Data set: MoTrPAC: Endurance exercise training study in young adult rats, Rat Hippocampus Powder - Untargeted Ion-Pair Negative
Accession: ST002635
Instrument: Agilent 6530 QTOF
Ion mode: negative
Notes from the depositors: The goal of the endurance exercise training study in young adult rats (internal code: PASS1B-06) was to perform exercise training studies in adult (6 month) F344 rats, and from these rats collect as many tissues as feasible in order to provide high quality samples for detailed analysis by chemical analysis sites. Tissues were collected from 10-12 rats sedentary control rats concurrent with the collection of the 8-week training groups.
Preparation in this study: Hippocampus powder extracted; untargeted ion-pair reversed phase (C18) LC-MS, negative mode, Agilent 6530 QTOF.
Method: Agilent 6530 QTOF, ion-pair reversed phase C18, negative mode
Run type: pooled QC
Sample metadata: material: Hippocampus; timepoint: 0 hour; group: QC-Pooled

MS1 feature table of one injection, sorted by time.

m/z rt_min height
558.328 13.02 1.8e3
675.040 13.02 1.4e3
771.048 13.02 1.0e3
635.035 13.02 1.0e3
575.038 13.02 1.0e3
685.044 13.02 9.7e2
747.033 13.02 9.6e2
554.011 13.02 9.3e2
631.041 13.03 1.1e3
763.026 13.03 1.0e3
601.037 13.05 1.1e3
793.039 13.05 1.0e3
647.037 13.07 1.2e3
695.032 13.07 1.1e3
825.058 13.07 9.3e2
635.041 13.08 1.2e3
627.034 13.08 9.9e2
621.037 13.08 9.6e2
251.096 13.10 1.8e3
809.049 13.10 1.3e3
787.031 13.10 1.3e3
573.035 13.10 1.0e3
915.035 13.10 9.8e2
749.053 13.12 1.6e3
769.043 13.12 1.2e3
723.037 13.12 1.2e3
675.029 13.12 1.2e3
753.046 13.13 1.6e3
633.038 13.13 1.5e3
855.036 13.13 1.4e3
629.031 13.13 1.4e3
857.052 13.13 1.3e3
669.031 13.13 1.2e3
603.034 13.13 1.2e3
759.033 13.13 1.1e3
671.041 13.13 1.1e3
875.053 13.13 9.8e2
293.176 13.15 1.4e3
611.037 13.15 1.4e3
707.046 13.15 1.2e3
853.046 13.15 1.2e3
701.044 13.15 1.2e3
472.004 13.15 1.1e3
951.062 13.15 9.2e2
378.154 13.17 2.5e3
356.173 13.17 1.9e3
739.046 13.17 1.9e3
771.035 13.17 1.6e3
709.043 13.17 1.5e3
751.032 13.17 1.3e3
759.043 13.17 1.3e3
375.179 13.17 1.3e3
743.056 13.17 1.2e3
867.033 13.17 1.1e3
619.029 13.17 1.0e3
829.032 13.17 9.8e2
601.033 13.17 9.6e2
617.039 13.17 9.1e2
805.046 13.18 1.9e3
737.044 13.18 1.6e3
761.043 13.18 1.2e3
641.038 13.18 1.2e3
597.040 13.18 1.1e3
891.054 13.18 9.4e2
811.047 13.20 1.9e3
889.035 13.20 1.6e3
631.032 13.20 1.5e3
783.046 13.20 1.3e3
821.042 13.20 1.2e3
637.032 13.20 1.0e3
673.053 13.22 1.4e3
657.039 13.22 1.2e3
875.046 13.22 1.2e3
579.039 13.22 1.0e3
629.038 13.23 1.2e3
636.016 13.23 1.2e3
907.039 13.23 1.1e3
955.061 13.23 1.0e3
640.028 13.23 9.4e2
699.040 13.25 1.6e3
779.043 13.25 1.6e3
817.043 13.25 1.5e3
769.055 13.25 1.5e3
727.044 13.25 1.4e3
651.046 13.25 1.3e3
653.045 13.25 1.3e3
696.042 13.25 1.3e3
745.047 13.25 1.1e3
795.055 13.27 1.4e3
865.044 13.27 1.4e3
695.043 13.27 1.3e3
655.049 13.27 1.0e3
751.050 13.28 1.5e3
663.032 13.28 1.4e3
887.042 13.28 1.3e3
933.056 13.28 1.1e3
703.042 13.30 1.7e3
757.041 13.30 1.6e3
709.030 13.30 1.5e3
855.037 13.30 1.4e3
